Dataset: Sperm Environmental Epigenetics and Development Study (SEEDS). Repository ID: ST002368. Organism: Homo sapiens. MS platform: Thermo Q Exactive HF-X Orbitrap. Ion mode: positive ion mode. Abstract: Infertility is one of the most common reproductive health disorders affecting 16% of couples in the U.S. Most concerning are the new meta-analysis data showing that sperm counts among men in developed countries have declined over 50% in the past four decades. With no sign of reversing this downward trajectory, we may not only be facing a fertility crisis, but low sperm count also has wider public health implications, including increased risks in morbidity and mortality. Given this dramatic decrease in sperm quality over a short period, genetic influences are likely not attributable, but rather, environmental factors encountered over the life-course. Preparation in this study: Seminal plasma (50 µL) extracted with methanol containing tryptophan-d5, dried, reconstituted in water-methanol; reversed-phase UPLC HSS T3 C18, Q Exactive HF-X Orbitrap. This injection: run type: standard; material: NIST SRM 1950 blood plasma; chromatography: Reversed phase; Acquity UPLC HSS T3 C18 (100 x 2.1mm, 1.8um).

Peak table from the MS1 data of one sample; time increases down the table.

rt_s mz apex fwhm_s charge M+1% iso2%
586 183.0993 2.0e6 8 - - -
587 209.1148 2.8e6 6 - - -
587 149.0098 1.5e6 11 - - -
587 152.0707 3.2e5 33 - - -
587 120.0558 2.2e5 22 - - -
587 126.9722 2.0e5 11 - - -
587 141.0659 1.8e5 6 - - -
587 88.9527 1.7e5 20 - - -
589 149.0029 8.2e5 6 - - -
589 208.0029 5.4e5 520 - - -
589 277.1408 2.6e5 9 - - -
591 84.9597 9.1e6 11 - - -
591 73.0648 7.6e6 62 - - -
591 177.0184 9.6e5 471 - - -
591 164.9776 7.1e5 201 - - -
591 164.9908 3.2e5 34 - - -
591 235.0941 3.2e5 8 - - -
591 295.9277 2.9e5 160 - - -
591 190.0141 2.4e5 48 - - -
591 265.1409 2.0e5 9 - - -
592 197.1149 6.3e5 9 - - -
592 181.1220 2.8e5 6 - - -
592 111.0207 2.3e5 77 - - -
592 391.2842 2.1e5 29 - - -
592 156.0423 2.0e5 16 - - -
592 163.9735 1.9e5 13 - - -
592 304.9778 1.7e5 8 - - -
594 293.1358 7.9e5 11 - - -
594 199.1305 6.5e5 6 - - -
594 267.1203 2.7e5 19 - - -
594 175.9855 2.3e5 53 - - -
594 173.0245 2.1e5 28 - - -
594 184.9735 2.0e5 17 - - -
594 127.0867 1.9e5 11 - - -
595 149.0030 8.0e5 9 - - -
595 171.1016 3.0e5 28 - - -
595 94.0652 2.4e5 216 - - -
595 137.0577 2.1e5 56 - - -
595 136.0758 1.9e5 14 - - -
597 123.0806 1.5e6 17 - - -
